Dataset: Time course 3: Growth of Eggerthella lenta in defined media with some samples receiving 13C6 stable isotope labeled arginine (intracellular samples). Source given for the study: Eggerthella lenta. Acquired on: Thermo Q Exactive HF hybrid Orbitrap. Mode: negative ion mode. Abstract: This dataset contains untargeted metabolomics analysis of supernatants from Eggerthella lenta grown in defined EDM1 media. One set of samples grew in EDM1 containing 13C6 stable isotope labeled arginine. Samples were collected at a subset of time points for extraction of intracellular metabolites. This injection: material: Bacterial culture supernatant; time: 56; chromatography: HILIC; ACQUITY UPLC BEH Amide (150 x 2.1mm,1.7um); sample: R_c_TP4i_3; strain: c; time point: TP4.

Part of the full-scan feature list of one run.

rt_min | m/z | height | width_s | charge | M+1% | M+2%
5.98 | 212.0196 | 2.3e4 | 42 | - | - | -
5.98 | 364.8727 | 1.9e4 | 49 | - | - | -
5.99 | 212.0161 | 1.7e4 | 8 | - | - | -
5.99 | 189.8083 | 1.6e4 | 8 | - | - | -
5.99 | 160.8034 | 1.6e4 | 18 | - | - | -
5.99 | 190.8781 | 1.3e4 | 7 | - | - | -
5.99 | 254.1109 | 1.1e4 | 33 | - | - | -
5.99 | 116.0123 | 1.1e4 | 55 | - | - | -
6.01 | 105.9895 | 1.4e5 | 32 | - | - | -
6.01 | 190.9751 | 1.4e4 | 10 | - | - | -
6.03 | 61.9975 | 4.8e4 | 5 | - | - | -
6.03 | 187.9070 | 2.6e4 | 9 | - | - | -
6.03 | 212.1306 | 2.2e4 | 5 | - | - | -
6.03 | 113.0071 | 2.0e4 | 5 | - | - | -
6.03 | 472.8342 | 1.7e4 | 54 | - | - | -
6.03 | 162.8770 | 1.7e4 | 14 | - | - | -
6.07 | 146.9327 | 1.7e4 | 28 | - | - | -
6.08 | 119.0170 | 2.2e4 | 49 | - | - | -
6.08 | 227.1039 | 1.3e4 | 8 | - | - | -
6.12 | 187.8710 | 1.8e4 | 34 | - | - | -
6.12 | 116.9960 | 1.4e4 | 35 | - | - | -
6.14 | 165.0225 | 9.6e4 | 77 | 1 | 6 | -
6.14 | 189.8113 | 2.6e4 | 29 | - | - | -
6.14 | 112.9635 | 2.2e4 | 46 | - | - | -
6.14 | 97.9651 | 1.6e4 | 39 | - | - | -
6.15 | 130.0510 | 1.3e5 | 10 | - | - | -
6.15 | 170.9969 | 8.5e4 | 5 | - | - | -
6.15 | 140.9862 | 6.8e4 | 11 | - | - | -
6.15 | 146.9724 | 1.2e4 | 26 | - | - | -
6.18 | 124.9550 | 1.5e4 | 13 | - | - | -
6.19 | 212.1335 | 2.0e4 | 17 | - | - | -
6.19 | 113.0084 | 1.9e4 | 17 | - | - | -
6.19 | 91.0083 | 1.8e4 | 5 | - | - | -
6.19 | 146.9999 | 1.4e4 | 22 | - | - | -
6.19 | 117.0434 | 1.2e4 | 18 | - | - | -
6.19 | 554.7543 | 1.1e4 | 46 | - | - | -
6.19 | 62.9854 | 1.1e4 | 50 | - | - | -
6.21 | 184.0324 | 2.2e4 | 3 | - | - | -
6.22 | 190.8818 | 1.2e4 | 6 | - | - | -
6.23 | 90.9871 | 3.7e4 | 6 | - | - | -
6.25 | 162.8024 | 2.1e4 | 7 | - | - | -
6.25 | 100.9050 | 1.2e4 | 15 | - | - | -
6.27 | 189.8540 | 2.1e4 | 4 | - | - | -
6.29 | 61.9970 | 4.8e4 | 14 | - | - | -
6.31 | 400.7923 | 1.3e4 | 29 | - | - | -
6.31 | 162.8311 | 1.1e4 | 5 | - | - | -
6.31 | 116.9968 | 1.1e4 | 33 | - | - | -
6.32 | 258.9160 | 1.1e5 | 115 | - | - | -
6.32 | 138.9069 | 3.5e4 | 93 | - | - | -
6.32 | 486.7668 | 2.3e4 | 111 | - | - | -
6.32 | 189.8655 | 2.3e4 | 6 | - | - | -
6.32 | 146.9712 | 1.7e4 | 9 | - | - | -
6.33 | 208.9348 | 1.9e4 | 17 | - | - | -
6.33 | 180.9190 | 1.1e4 | 11 | - | - | -
6.34 | 386.8416 | 1.2e5 | 121 | - | - | -
6.34 | 200.0234 | 1.8e4 | 28 | - | - | -
6.34 | 190.9761 | 1.5e4 | 25 | - | - | -
6.34 | 230.8822 | 1.2e4 | 21 | - | - | -
6.36 | 140.9862 | 6.5e4 | 29 | - | - | -
6.36 | 248.8873 | 4.2e4 | 37 | - | - | -
6.36 | 148.0438 | 3.5e4 | 60 | - | - | -
6.36 | 91.0070 | 2.3e4 | 19 | - | - | -
6.36 | 187.8718 | 2.2e4 | 3 | - | - | -
6.36 | 180.9731 | 1.8e4 | 43 | - | - | -
6.36 | 162.8476 | 1.6e4 | 7 | - | - | -
6.36 | 264.8820 | 1.3e4 | 25 | - | - | -
6.37 | 130.0510 | 1.2e5 | 10 | - | - | -
6.37 | 408.8235 | 5.2e4 | 58 | - | - | -
6.37 | 316.8747 | 2.6e4 | 29 | - | - | -
6.37 | 187.8510 | 2.3e4 | 13 | - | - | -
6.37 | 191.9284 | 1.6e4 | 16 | - | - | -
6.37 | 394.8910 | 1.5e4 | 27 | - | - | -
6.37 | 164.9570 | 1.4e4 | 28 | - | - | -
6.37 | 272.8831 | 1.3e4 | 21 | - | - | -
6.37 | 384.8619 | 1.2e4 | 22 | - | - | -
6.37 | 388.7662 | 1.1e4 | 25 | - | - | -
6.38 | 398.7948 | 2.9e4 | 41 | - | - | -
6.38 | 189.8665 | 2.1e4 | 7 | - | - | -
6.38 | 103.0401 | 1.3e4 | 7 | - | - | -
6.38 | 248.9607 | 1.1e4 | 19 | - | - | -
6.39 | 90.9889 | 3.1e4 | 15 | - | - | -
6.40 | 129.9758 | 8.4e4 | 83 | - | - | -
6.40 | 376.8127 | 5.1e4 | 88 | - | - | -
6.40 | 326.9036 | 4.5e4 | 45 | - | - | -
6.40 | 187.8159 | 3.7e4 | 8 | - | - | -
6.40 | 189.9084 | 2.2e4 | 12 | - | - | -
6.40 | 289.8857 | 1.6e4 | 20 | - | - | -
6.40 | 112.9644 | 1.5e4 | 10 | - | - | -
6.42 | 214.9367 | 1.3e4 | 19 | - | - | -
6.45 | 187.9074 | 4.7e4 | 13 | - | - | -
6.45 | 142.9818 | 2.0e4 | 35 | - | - | -
6.45 | 124.8857 | 1.1e4 | 30 | - | - | -
6.47 | 130.0509 | 1.3e5 | 4 | - | - | -
6.47 | 102.0197 | 1.1e5 | 65 | - | - | -
6.47 | 173.0043 | 3.2e4 | 30 | - | - | -
6.47 | 92.9200 | 2.6e4 | 64 | - | - | -
6.47 | 168.9810 | 2.0e4 | 29 | - | - | -
6.47 | 462.8056 | 1.4e4 | 17 | - | - | -
6.47 | 130.9574 | 1.3e4 | 13 | - | - | -
6.47 | 330.0471 | 1.2e4 | 13 | - | - | -
6.47 | 190.8817 | 1.2e4 | 10 | - | - | -
6.47 | 235.9537 | 1.1e4 | 22 | - | - | -
6.48 | 172.9580 | 1.8e4 | 41 | - | - | -
6.48 | 134.8941 | 1.5e4 | 12 | - | - | -
6.48 | 85.0044 | 1.3e4 | 22 | - | - | -
6.49 | 187.9096 | 4.9e4 | 12 | - | - | -
6.49 | 174.8649 | 3.0e4 | 36 | - | - | -
6.49 | 122.9755 | 2.5e4 | 46 | - | - | -
6.49 | 260.9163 | 1.2e4 | 10 | - | - | -
6.50 | 91.0075 | 2.5e4 | 3 | - | - | -
6.50 | 112.9889 | 1.3e4 | 6 | - | - | -
6.50 | 403.8788 | 1.3e4 | 15 | - | - | -
6.50 | 159.8787 | 1.2e4 | 54 | - | - | -
6.50 | 117.0435 | 1.2e4 | 7 | - | - | -
6.52 | 100.9049 | 1.3e4 | 8 | - | - | -
6.52 | 393.8498 | 1.2e4 | 12 | - | - | -
6.53 | 104.9539 | 1.9e4 | 31 | - | - | -
6.53 | 178.9043 | 1.9e4 | 30 | - | - | -
6.54 | 128.8781 | 1.1e5 | 24 | - | - | -
6.54 | 335.8913 | 8.2e4 | 17 | - | - | -
6.54 | 189.8087 | 3.1e4 | 22 | - | - | -
6.54 | 331.9329 | 2.3e4 | 19 | - | - | -
6.54 | 196.8943 | 2.1e4 | 58 | - | - | -
6.54 | 168.8756 | 2.0e4 | 19 | - | - | -
6.54 | 168.8363 | 1.5e4 | 13 | - | - | -
6.54 | 273.8914 | 1.5e4 | 29 | - | - | -
6.54 | 189.8482 | 1.4e4 | 7 | - | - | -
6.54 | 297.8273 | 1.3e4 | 4 | - | - | -
6.55 | 136.9098 | 9.9e4 | 40 | - | - | -
6.55 | 182.8967 | 7.7e4 | 59 | 1 | 15 | -
6.55 | 102.9569 | 5.7e4 | 39 | - | - | -
6.55 | 138.8602 | 4.6e4 | 57 | - | - | -
6.55 | 321.9038 | 3.7e4 | 18 | - | - | -
6.55 | 385.8738 | 3.2e4 | 35 | - | - | -
6.55 | 275.8800 | 2.9e4 | 4 | - | - | -
6.55 | 174.9562 | 2.6e4 | 73 | - | - | -
6.55 | 327.8595 | 2.5e4 | 16 | - | - | -
6.55 | 186.8647 | 2.3e4 | 28 | - | - | -
6.55 | 90.9999 | 2.2e4 | 7 | - | - | -
6.55 | 139.8728 | 2.1e4 | 22 | - | - | -
6.55 | 117.0421 | 1.5e4 | 18 | - | - | -
6.55 | 323.9008 | 1.4e4 | 9 | - | - | -
6.55 | 130.8751 | 1.4e4 | 34 | - | - | -
6.55 | 194.9059 | 1.3e4 | 7 | - | - | -
6.55 | 146.9415 | 1.2e4 | 16 | - | - | -
6.55 | 277.8768 | 1.2e4 | 5 | - | - | -
6.57 | 357.8807 | 3.9e4 | 2 | - | - | -
6.57 | 359.8776 | 2.4e4 | 5 | - | - | -
6.57 | 279.8570 | 1.7e4 | 20 | - | - | -
6.58 | 119.9470 | 1.1e5 | 33 | - | - | -
6.58 | 225.8974 | 3.0e4 | 2 | - | - | -
6.58 | 116.9967 | 1.6e4 | 7 | - | - | -
6.59 | 154.9282 | 6.5e4 | 2 | - | - | -
6.59 | 164.7979 | 4.0e4 | 5 | - | - | -
6.59 | 146.0459 | 3.3e4 | 3 | - | - | -
6.59 | 159.8452 | 1.1e5 | 4 | - | - | -
6.59 | 197.7908 | 8.1e4 | 12 | - | - | -
6.62 | 64.9555 | 3.2e4 | 7 | - | - | -
6.63 | 301.8632 | 1.7e5 | 7 | - | - | -
6.63 | 63.9560 | 1.4e5 | 5 | - | - | -
6.63 | 82.9720 | 1.4e5 | 3 | - | - | -
6.63 | 317.8305 | 1.4e5 | 8 | - | - | -
6.63 | 64.4552 | 1.4e5 | 5 | - | - | -
6.63 | 220.8533 | 1.1e5 | 5 | - | - | -
6.63 | 63.9571 | 1.1e5 | 4 | - | - | -
6.63 | 64.4563 | 1.1e5 | 4 | - | - | -
6.63 | 222.8502 | 8.0e4 | 5 | - | - | -
6.63 | 223.8395 | 7.5e4 | 7 | - | - | -
6.63 | 217.8502 | 6.5e4 | 5 | - | - | -
6.63 | 220.8454 | 5.4e4 | 8 | - | - | -
6.63 | 191.8166 | 4.4e4 | 4 | - | - | -
6.63 | 166.8660 | 4.3e4 | 5 | - | - | -
6.63 | 265.8865 | 3.7e4 | 5 | - | - | -
6.63 | 88.0041 | 3.5e4 | 12 | - | - | -
6.63 | 177.9031 | 3.0e4 | 7 | - | - | -
6.64 | 102.0197 | 1.7e5 | 10 | - | - | -
6.64 | 234.8510 | 1.5e5 | 4 | - | - | -
6.64 | 198.5942 | 5.6e4 | 7 | - | - | -
6.64 | 158.8628 | 5.4e4 | 7 | - | - | -
6.64 | 64.9546 | 5.2e4 | 5 | - | - | -
6.64 | 140.9758 | 4.5e4 | 3 | - | - | -
6.65 | 178.8338 | 1.4e5 | 4 | - | - | -
6.65 | 287.8112 | 1.3e5 | 3 | - | - | -
6.65 | 177.8368 | 1.3e5 | 4 | - | - | -
6.65 | 132.9463 | 1.3e5 | 7 | - | - | -
6.65 | 129.0557 | 1.0e5 | 25 | - | - | -
6.65 | 72.9431 | 8.6e4 | 7 | - | - | -
6.65 | 183.8345 | 7.5e4 | 9 | - | - | -
6.65 | 70.9461 | 7.3e4 | 6 | - | - | -
6.65 | 197.0264 | 5.8e4 | 7 | - | - | -
6.65 | 199.8226 | 5.7e4 | 7 | - | - | -
6.65 | 195.0412 | 5.1e4 | 6 | - | - | -
6.65 | 196.5855 | 4.8e4 | 6 | - | - | -
6.65 | 302.3806 | 3.5e4 | 8 | - | - | -
6.65 | 104.9063 | 2.6e4 | 9 | - | - | -
6.66 | 130.0509 | 1.5e5 | 12 | - | - | -
6.66 | 104.0354 | 6.1e4 | 11 | - | - | -
6.67 | 68.0141 | 2.5e4 | 16 | - | - | -
6.68 | 221.9029 | 1.1e5 | 9 | - | - | -
6.68 | 168.8321 | 1.1e5 | 5 | - | - | -
6.68 | 96.9222 | 7.5e4 | 7 | - | - | -
6.68 | 119.9470 | 6.3e4 | 4 | - | - | -
6.68 | 154.9283 | 5.2e4 | 3 | - | - | -
6.68 | 152.8837 | 5.0e4 | 4 | - | - | -
6.68 | 129.8673 | 4.9e4 | 7 | - | - | -
6.68 | 223.8999 | 2.9e4 | 7 | - | - | -
6.68 | 118.4280 | 2.8e4 | 7 | - | - | -
6.69 | 208.8370 | 9.2e4 | 9 | - | - | -
6.69 | 196.8949 | 5.2e4 | 5 | - | - | -
6.69 | 390.6818 | 3.7e4 | 3 | - | - | -
6.69 | 148.0438 | 3.4e4 | 13 | - | - | -
6.69 | 159.8546 | 3.0e4 | 4 | - | - | -
6.70 | 199.7505 | 1.5e5 | 5 | - | - | -
6.70 | 165.8440 | 1.3e5 | 9 | - | - | -
6.70 | 174.8871 | 6.1e4 | 6 | - | - | -
6.70 | 123.8778 | 4.6e4 | 5 | - | - | -
6.70 | 159.0856 | 4.0e4 | 7 | - | - | -
6.70 | 88.0405 | 2.3e4 | 22 | - | - | -
6.71 | 440.6615 | 1.2e5 | 4 | - | - | -
6.71 | 437.6880 | 1.0e5 | 4 | - | - | -
6.71 | 442.6584 | 9.5e4 | 4 | - | - | -
6.71 | 206.8400 | 9.2e4 | 7 | - | - | -
6.71 | 129.0193 | 5.7e4 | 15 | - | - | -
6.71 | 90.9883 | 5.5e4 | 6 | - | - | -
6.71 | 195.7939 | 3.7e4 | 4 | - | - | -
6.72 | 438.6641 | 1.0e5 | 4 | - | - | -
6.72 | 417.6443 | 1.0e5 | 4 | - | - | -
6.72 | 445.6755 | 9.0e4 | 4 | - | - | -
6.72 | 471.7099 | 6.1e4 | 4 | - | - | -
6.72 | 186.8656 | 4.4e4 | 9 | - | - | -
6.72 | 418.6054 | 4.3e4 | 3 | - | - | -
6.72 | 177.8449 | 4.2e4 | 7 | - | - | -
6.72 | 176.8843 | 2.4e4 | 4 | - | - | -
6.73 | 469.7129 | 1.2e5 | 4 | - | - | -
6.73 | 467.7158 | 8.9e4 | 4 | - | - | -
6.73 | 140.8785 | 7.0e4 | 9 | - | - | -
6.73 | 219.8626 | 6.8e4 | 6 | - | - | -
6.73 | 436.6672 | 5.7e4 | 4 | - | - | -
6.73 | 465.7187 | 5.5e4 | 4 | - | - | -
6.73 | 185.8685 | 3.1e4 | 5 | - | - | -
6.73 | 244.8017 | 2.5e4 | 3 | - | - | -
6.73 | 180.8769 | 2.3e4 | 2 | - | - | -
6.73 | 118.8996 | 1.8e4 | 4 | - | - | -
6.74 | 118.0510 | 1.5e5 | 67 | - | - | -
6.74 | 114.9341 | 1.3e5 | 9 | - | - | -
6.74 | 241.7937 | 1.2e5 | 3 | - | - | -
6.74 | 164.8975 | 1.2e5 | 8 | - | - | -
6.74 | 138.8815 | 1.1e5 | 4 | - | - | -
6.74 | 170.8708 | 1.0e5 | 8 | - | - | -
6.74 | 187.8610 | 8.7e4 | 5 | - | - | -
6.74 | 253.7941 | 7.7e4 | 4 | - | - | -
6.74 | 120.9077 | 7.6e4 | 4 | - | - | -
6.74 | 301.7275 | 6.4e4 | 2 | - | - | -
6.74 | 172.8678 | 6.3e4 | 7 | - | - | -
6.74 | 213.8735 | 5.8e4 | 4 | - | - | -
6.74 | 161.9030 | 5.2e4 | 10 | - | - | -
6.74 | 116.9054 | 4.6e4 | 8 | - | - | -
6.74 | 235.8279 | 4.5e4 | 3 | - | - | -
6.74 | 255.7916 | 4.3e4 | 4 | - | - | -
6.74 | 135.9025 | 4.2e4 | 3 | - | - | -
6.74 | 136.9098 | 4.1e4 | 4 | - | - | -
6.74 | 256.8464 | 3.8e4 | 5 | - | - | -
6.74 | 274.7652 | 3.7e4 | 5 | - | - | -
6.74 | 165.0557 | 3.5e4 | 24 | - | - | -
6.74 | 134.8916 | 3.2e4 | 7 | - | - | -
6.74 | 272.7680 | 3.1e4 | 4 | - | - | -
6.74 | 142.9817 | 2.5e4 | 5 | - | - | -
6.74 | 214.8596 | 2.4e4 | 4 | - | - | -
6.74 | 144.0454 | 2.1e4 | 8 | - | - | -
6.74 | 175.9247 | 2.1e4 | 5 | - | - | -
6.74 | 116.9959 | 1.9e4 | 13 | - | - | -
6.75 | 260.8160 | 1.6e5 | 3 | - | - | -
6.75 | 118.9269 | 7.7e4 | 5 | - | - | -
6.75 | 232.8537 | 7.6e4 | 3 | - | - | -
6.75 | 243.7906 | 7.1e4 | 3 | - | - | -
6.75 | 281.7646 | 6.7e4 | 3 | - | - | -
6.75 | 115.8971 | 6.4e4 | 8 | - | - | -
6.75 | 222.8301 | 6.0e4 | 2 | - | - | -
6.75 | 222.8423 | 4.4e4 | 7 | - | - | -
6.75 | 293.7413 | 4.3e4 | 3 | - | - | -
6.75 | 144.8904 | 3.8e4 | 6 | - | - | -
6.75 | 138.8901 | 3.8e4 | 5 | - | - | -
6.75 | 229.8744 | 3.7e4 | 3 | - | - | -
6.75 | 117.9131 | 3.7e4 | 7 | - | - | -
6.75 | 239.8519 | 3.6e4 | 2 | - | - | -
6.75 | 189.8618 | 3.4e4 | 5 | - | - | -
6.75 | 102.9488 | 3.0e4 | 11 | - | - | -
6.75 | 64.9548 | 2.7e4 | 2 | - | - | -
6.75 | 207.9311 | 2.5e4 | 8 | - | - | -
6.75 | 227.8947 | 2.3e4 | 5 | - | - | -
6.75 | 201.9062 | 2.1e4 | 4 | - | - | -
6.76 | 167.8367 | 1.6e5 | 4 | - | - | -
6.76 | 192.9002 | 1.1e5 | 4 | - | - | -
6.76 | 171.8316 | 9.8e4 | 2 | - | - | -
6.76 | 269.8452 | 8.3e4 | 3 | - | - | -
6.76 | 234.8200 | 8.0e4 | 3 | - | - | -
6.76 | 223.8395 | 7.9e4 | 3 | - | - | -
6.76 | 257.8949 | 6.9e4 | 4 | - | - | -
6.76 | 244.8492 | 6.9e4 | 3 | - | - | -
6.76 | 357.8807 | 6.5e4 | 2 | - | - | -
6.76 | 224.8270 | 5.3e4 | 2 | - | - | -
6.76 | 275.8799 | 5.2e4 | 4 | - | - | -
6.76 | 189.8579 | 4.5e4 | 3 | - | - | -
6.76 | 128.8781 | 3.6e4 | 7 | - | - | -
6.76 | 137.8982 | 3.1e4 | 3 | - | - | -
6.76 | 166.8662 | 3.0e4 | 2 | - | - | -
6.76 | 123.0088 | 2.6e4 | 7 | - | - | -
6.76 | 268.8478 | 2.3e4 | 3 | - | - | -
6.76 | 285.9086 | 2.3e4 | 4 | - | - | -
6.76 | 254.8266 | 2.3e4 | 4 | - | - | -
6.77 | 215.8767 | 1.7e5 | 3 | - | - | -
6.77 | 194.9060 | 1.6e5 | 3 | - | - | -
6.77 | 129.9363 | 1.6e5 | 5 | - | - | -
6.77 | 177.9032 | 1.3e5 | 3 | - | - | -
6.77 | 132.9002 | 1.1e5 | 4 | - | - | -
6.77 | 225.8975 | 8.5e4 | 4 | - | - | -
6.77 | 174.9262 | 8.0e4 | 7 | - | - | -
6.77 | 187.9419 | 7.6e4 | 3 | - | - | -
6.77 | 214.8799 | 6.5e4 | 3 | - | - | -
6.77 | 160.9355 | 5.8e4 | 5 | - | - | -
6.77 | 223.9087 | 5.2e4 | 4 | - | - | -
6.77 | 194.8974 | 4.8e4 | 4 | - | - | -
6.77 | 130.9365 | 2.3e4 | 3 | - | - | -
6.78 | 89.0245 | 1.5e5 | 19 | - | - | -
6.78 | 328.8103 | 1.3e5 | 2 | - | - | -
6.78 | 111.0200 | 1.2e5 | 42 | - | - | -
6.78 | 203.0827 | 9.8e4 | 3 | - | - | -
6.78 | 137.8919 | 9.6e4 | 5 | - | - | -
6.78 | 91.0193 | 6.1e4 | 39 | - | - | -
6.78 | 68.9958 | 6.0e4 | 9 | - | - | -
6.78 | 171.9318 | 4.0e4 | 6 | - | - | -
6.78 | 105.9894 | 3.0e4 | 6 | - | - | -
6.78 | 97.9314 | 2.4e4 | 5 | - | - | -
6.78 | 83.9308 | 1.9e4 | 4 | - | - | -
6.78 | 116.2730 | 1.7e4 | 2 | - | - | -
6.80 | 287.0442 | 1.5e5 | 3 | - | - | -
6.80 | 286.8537 | 4.9e4 | 3 | - | - | -
6.80 | 165.0225 | 4.5e4 | 9 | - | - | -
6.80 | 200.8899 | 4.0e4 | 2 | - | - | -
6.80 | 288.8512 | 2.0e4 | 3 | - | - | -
6.80 | 246.9944 | 1.6e4 | 3 | - | - | -
6.81 | 370.8152 | 3.7e4 | 3 | - | - | -
6.81 | 454.7763 | 2.1e4 | 2 | - | - | -
6.81 | 540.7359 | 1.7e4 | 2 | - | - | -
6.82 | 147.0451 | 1.2e4 | 3 | - | - | -
6.84 | 132.9235 | 8.4e4 | 8 | - | - | -
6.84 | 202.9290 | 7.3e4 | 5 | - | - | -
6.84 | 378.2039 | 5.6e4 | 4 | 1 | 19 | -
6.84 | 886.6116 | 3.4e4 | 5 | - | - | -
6.84 | 158.9390 | 1.5e4 | 5 | - | - | -
6.85 | 119.0541 | 4.2e4 | 22 | - | - | -
6.85 | 843.6325 | 2.3e4 | 5 | 1 | 66 | 31
6.85 | 130.9299 | 2.2e4 | 5 | - | - | -
6.85 | 128.5483 | 2.2e4 | 4 | - | - | -
6.85 | 129.3728 | 2.2e4 | 5 | - | - | -
6.85 | 161.0456 | 2.2e4 | 5 | - | - | -
6.85 | 141.0305 | 1.9e4 | 27 | - | - | -
6.85 | 145.0700 | 1.9e4 | 65 | - | - | -
6.85 | 636.7253 | 1.3e4 | 9 | - | - | -
6.85 | 720.6876 | 1.1e4 | 6 | - | - | -
6.86 | 468.8021 | 1.5e4 | 9 | - | - | -
6.86 | 132.9618 | 1.3e4 | 4 | - | - | -
6.88 | 632.7288 | 1.1e5 | 7 | 1 | 12 | 58
6.88 | 550.7653 | 9.8e4 | 8 | 1 | 10 | 17
6.88 | 716.6906 | 8.5e4 | 7 | 1 | 28 | 58
6.88 | 800.6525 | 6.5e4 | 6 | 1 | 59 | 77
6.88 | 759.6700 | 3.4e4 | 4 | 1 | 60 | -
6.88 | 884.6141 | 3.3e4 | 6 | - | - | -
6.88 | 758.6706 | 1.8e4 | 4 | - | - | -
6.88 | 384.8403 | 1.6e4 | 12 | - | - | -
6.88 | 116.0131 | 1.3e4 | 15 | - | - | -
6.88 | 300.8785 | 1.1e4 | 9 | - | - | -
6.89 | 842.6327 | 1.9e4 | 5 | - | - | -
6.89 | 549.7705 | 1.4e4 | 9 | - | - | -
6.94 | 115.9158 | 2.9e4 | 4 | - | - | -
6.94 | 145.0507 | 1.9e4 | 69 | - | - | -
6.95 | 406.1048 | 1.0e5 | 3 | - | - | -
6.95 | 186.0228 | 9.9e4 | 4 | - | - | -
6.95 | 213.0100 | 6.3e4 | 4 | - | - | -
6.95 | 214.0488 | 5.6e4 | 4 | - | - | -
6.95 | 360.0993 | 5.2e4 | 3 | - | - | -
6.95 | 275.0101 | 3.5e4 | 4 | - | - | -
6.95 | 454.7767 | 2.5e4 | 8 | - | - | -
6.95 | 288.8512 | 2.3e4 | 8 | - | - | -
6.95 | 372.8125 | 2.3e4 | 6 | - | - | -
6.95 | 321.0155 | 1.8e4 | 4 | - | - | -
6.95 | 293.1760 | 1.8e4 | 4 | - | - | -
6.95 | 490.7306 | 1.8e4 | 7 | - | - | -
6.95 | 538.7381 | 1.6e4 | 7 | - | - | -
6.95 | 228.0183 | 1.6e4 | 3 | - | - | -
6.95 | 128.0717 | 1.5e4 | 10 | - | - | -
6.95 | 299.1381 | 1.3e4 | 4 | - | - | -
6.95 | 280.0138 | 1.3e4 | 6 | - | - | -
6.95 | 404.9773 | 1.1e4 | 4 | - | - | -
6.96 | 165.0225 | 4.1e4 | 8 | - | - | -
6.96 | 286.8538 | 3.9e4 | 7 | - | - | -
6.96 | 370.8150 | 3.7e4 | 5 | - | - | -
6.96 | 368.8129 | 2.4e4 | 7 | - | - | -
6.96 | 456.7745 | 2.0e4 | 6 | - | - | -
6.96 | 406.7691 | 1.8e4 | 7 | - | - | -
